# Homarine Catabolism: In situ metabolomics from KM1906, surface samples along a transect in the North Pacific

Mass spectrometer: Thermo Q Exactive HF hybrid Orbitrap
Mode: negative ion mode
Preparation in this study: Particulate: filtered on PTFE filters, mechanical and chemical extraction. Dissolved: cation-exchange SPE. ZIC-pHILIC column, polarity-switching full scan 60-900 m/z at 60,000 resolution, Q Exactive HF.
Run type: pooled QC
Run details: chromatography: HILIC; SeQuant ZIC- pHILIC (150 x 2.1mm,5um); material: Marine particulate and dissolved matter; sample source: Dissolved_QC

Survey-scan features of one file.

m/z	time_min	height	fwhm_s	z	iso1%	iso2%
96.976	0.95	3.9e5	9	-	-	-
135.944	0.97	2.6e6	454	-	-	-
106.040	1.02	7.4e5	4	-	-	-
96.976	1.02	4.1e5	8	-	-	-
106.040	1.09	1.1e6	11	1	6	-
83.024	1.20	5.4e5	14	-	-	-
172.957	1.25	9.8e5	99	-	-	-
154.947	1.27	4.2e5	95	-	-	-
214.081	1.33	3.4e5	9	-	-	-
325.185	1.38	3.2e5	72	1	22	-
96.976	1.39	4.4e5	22	-	-	-
298.943	1.41	4.0e6	8	1	4	4
311.169	1.41	3.5e5	66	1	22	-
293.176	1.50	5.9e5	10	-	-	-
255.026	1.52	3.5e5	6	-	-	-
199.170	1.54	8.9e5	10	1	14	-
235.121	1.57	3.2e5	128	-	-	-
61.987	1.58	4.2e6	12	-	-	-
185.154	1.58	8.4e5	8	-	-	-
80.964	1.58	7.6e5	114	-	-	-
92.049	1.58	3.6e5	41	-	-	-
253.145	1.58	3.5e5	9	-	-	-
63.961	1.58	3.0e5	9	-	-	-
171.138	1.60	4.9e6	8	1	12	-
212.018	1.60	7.9e5	4	-	-	-
212.235	1.60	3.2e5	12	-	-	-
141.000	1.61	1.4e6	10	-	-	-
212.075	1.63	7.3e8	11	1	11	4
212.873	1.63	8.6e5	6	-	-	-
148.112	1.63	5.2e5	11	-	-	-
360.155	1.63	4.9e5	7	-	-	-
211.133	1.63	4.4e5	8	-	-	-
227.318	1.63	4.4e5	9	-	-	-
213.149	1.63	3.6e5	10	-	-	-
91.980	1.63	2.9e5	9	-	-	-
157.123	1.64	1.5e7	7	1	11	-
137.940	1.64	9.7e5	112	-	-	-
61.996	1.64	9.7e5	218	-	-	-
61.001	1.64	4.8e5	16	-	-	-
135.035	1.64	4.5e5	7	-	-	-
109.040	1.64	2.8e5	8	-	-	-
227.038	1.66	2.9e6	6	1	15	-
211.281	1.66	8.9e5	6	-	-	-
114.935	1.66	7.9e5	97	-	-	-
198.059	1.66	4.8e5	10	-	-	-
221.082	1.66	3.8e5	7	-	-	-
210.059	1.67	5.4e5	14	-	-	-
226.054	1.69	1.3e6	11	-	-	-
149.009	1.69	4.2e5	7	-	-	-
183.004	1.69	4.0e5	7	-	-	-
116.933	1.69	3.5e5	125	-	-	-
199.134	1.69	3.0e5	9	-	-	-
165.040	1.70	2.8e6	7	-	-	-
177.092	1.70	3.8e5	6	-	-	-
166.040	1.70	3.5e5	7	-	-	-
143.107	1.72	1.2e7	7	1	10	-
95.979	1.72	7.4e5	40	-	-	-
213.023	1.72	7.2e5	7	-	-	-
228.070	1.73	4.1e6	10	1	11	-
61.987	1.73	3.8e6	19	-	-	-
210.041	1.73	1.9e6	6	1	15	-
106.040	1.77	1.5e6	4	-	-	-
241.018	1.77	1.0e6	7	-	-	-
96.976	1.78	6.0e5	20	-	-	-
215.002	1.80	5.0e5	6	-	-	-
185.118	1.80	3.8e5	9	-	-	-
87.044	1.81	5.3e5	65	-	-	-
101.060	1.83	3.2e5	14	-	-	-
129.091	1.84	6.0e6	6	1	6	-
181.991	1.84	2.7e6	6	1	10	4
182.154	1.84	1.9e6	11	1	13	-
242.176	1.86	4.0e5	9	1	18	-
232.968	1.87	8.3e5	7	-	-	-
188.035	1.92	1.5e6	6	1	10	-
117.091	1.93	5.5e5	8	-	-	-
95.979	1.95	6.7e5	37	-	-	-
184.007	1.95	5.1e5	8	-	-	-
243.033	1.95	5.0e5	6	-	-	-
115.075	1.98	6.0e5	115	-	-	-
149.076	1.99	9.3e5	8	1	12	-
171.102	1.99	7.8e5	19	-	-	-
135.044	1.99	5.4e5	6	-	-	-
199.007	2.01	8.1e7	6	1	9	5
372.973	2.01	7.5e5	8	1	23	16
148.070	2.01	7.1e5	7	-	-	-
421.004	2.01	4.8e5	5	1	19	-
399.022	2.01	4.0e5	5	-	-	-
298.933	2.01	2.9e5	5	-	-	-
220.989	2.01	2.8e5	5	-	-	-
165.055	2.02	6.0e6	5	1	10	-
93.033	2.02	7.6e5	9	-	-	-
137.023	2.02	6.9e5	6	-	-	-
215.002	2.02	5.3e5	6	-	-	-
166.014	2.02	3.9e5	5	-	-	-
450.950	2.04	3.2e5	9	1	24	-
115.075	2.06	2.2e7	5	1	5	1
183.102	2.06	2.3e6	6	1	10	-
76.969	2.07	1.8e6	167	-	-	-
171.012	2.09	7.0e5	5	-	-	-
184.991	2.13	1.6e7	7	1	7	4
